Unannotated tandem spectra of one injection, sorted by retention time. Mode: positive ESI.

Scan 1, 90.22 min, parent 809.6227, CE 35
<moz>791.431 773.324 734.361 716.591 662.451 661.644 644.317 497.446 496.432 419.407</moz>
<RelativeIntensity>100 3 5 8 11 4 11 14 59 6</RelativeIntensity>

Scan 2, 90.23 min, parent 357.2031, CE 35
<moz>339.266 338.340 257.155</moz>
<RelativeIntensity>18 11 100</RelativeIntensity>

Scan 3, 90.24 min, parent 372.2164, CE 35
<moz>183.980 141.967 113.966</moz>
<RelativeIntensity>100 14 3</RelativeIntensity>

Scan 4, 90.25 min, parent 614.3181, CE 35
<moz>605.396 597.524 596.346 595.416 594.089 591.129 586.265 585.065 583.227 582.205 581.075 577.687 567.473 561.501 554.764 553.518 550.618 546.771 541.387 539.420 530.657 522.695 514.599 499.817 477.411 452.409 447.093 445.281 442.344 426.459 416.727 401.230 351.207 308.997 286.265 237.225</moz>
<RelativeIntensity>18 27 100 74 19 17 16 30 31 19 24 23 32 19 36 28 24 24 21 22 24 18 60 31 17 19 22 25 25 17 17 23 44 17 58 19</RelativeIntensity>

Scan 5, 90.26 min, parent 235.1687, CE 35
<moz>220.112 217.151 207.084 199.245 193.235 191.127 189.184 179.152 177.070 175.026 173.170 165.114 161.029 159.149 157.043 151.119 149.106 147.128 141.100 137.069 135.177 133.077 125.070 123.100 121.090 119.067 111.044 109.083 107.024</moz>
<RelativeIntensity>4 100 10 10 9 3 74 54 7 45 6 7 9 4 4 8 4 8 10 9 4 7 8 4 27 8 4 4 5</RelativeIntensity>

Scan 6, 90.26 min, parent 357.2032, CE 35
<moz>339.348 257.124</moz>
<RelativeIntensity>14 100</RelativeIntensity>

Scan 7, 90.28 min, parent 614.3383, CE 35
<moz>597.159 596.482 595.453 587.395 586.676 576.492 570.517 568.410 567.627 555.418 545.757 540.317 539.232 531.253 529.446 525.316 519.539 493.719 485.948 477.088 461.189 441.409 423.396 420.272 410.864 403.171 399.338 389.433 382.661 362.928 354.765 313.319 295.302 284.335 279.254 241.221</moz>
<RelativeIntensity>35 100 81 22 20 20 53 14 14 26 18 25 21 16 15 44 21 17 14 20 15 15 22 16 15 19 21 17 18 19 17 23 17 41 15 20</RelativeIntensity>

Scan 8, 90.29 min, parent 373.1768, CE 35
<moz>355.371 354.383 185.064 184.016 141.991 113.988</moz>
<RelativeIntensity>4 7 6 100 13 3</RelativeIntensity>

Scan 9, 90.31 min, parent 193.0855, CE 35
<moz>165.018 163.005 135.000 107.022</moz>
<RelativeIntensity>100 55 28 5</RelativeIntensity>

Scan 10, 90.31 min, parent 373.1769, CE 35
<moz>355.282 354.386 185.094 184.067 142.023</moz>
<RelativeIntensity>6 6 4 100 13</RelativeIntensity>

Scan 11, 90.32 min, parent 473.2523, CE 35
<moz>455.360 454.526 441.295 437.385 427.312 423.075 421.365 419.367 412.332 409.323 403.328 401.295 399.302 393.237 391.435 385.280 381.330 373.292 356.009 343.236 329.163 327.128 312.958 311.331 301.352 287.322 283.217 279.201 273.073 269.109 255.214 245.195 227.112 193.220 163.082 157.179</moz>
<RelativeIntensity>75 34 13 82 14 6 46 29 6 13 100 7 7 8 14 7 9 18 7 7 63 7 8 20 9 9 5 7 9 9 6 6 5 15 9 7</RelativeIntensity>

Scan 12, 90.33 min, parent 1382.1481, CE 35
<moz>1364.150 1360.083 1323.641 1319.610 1271.703 925.223 905.513 765.550</moz>
<RelativeIntensity>37 100 56 43 14 55 43 89</RelativeIntensity>

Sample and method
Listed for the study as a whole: Petroselinum crispum, blank sample
Instrument: LTQ-FT (Thermo Fisher Scientific)
Run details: treatment: cultivation shelf grown; cultivar: Paramount; tissue: root; organism: Petroselinum crispum
Project: LC-MS analysis of parsley
Accession: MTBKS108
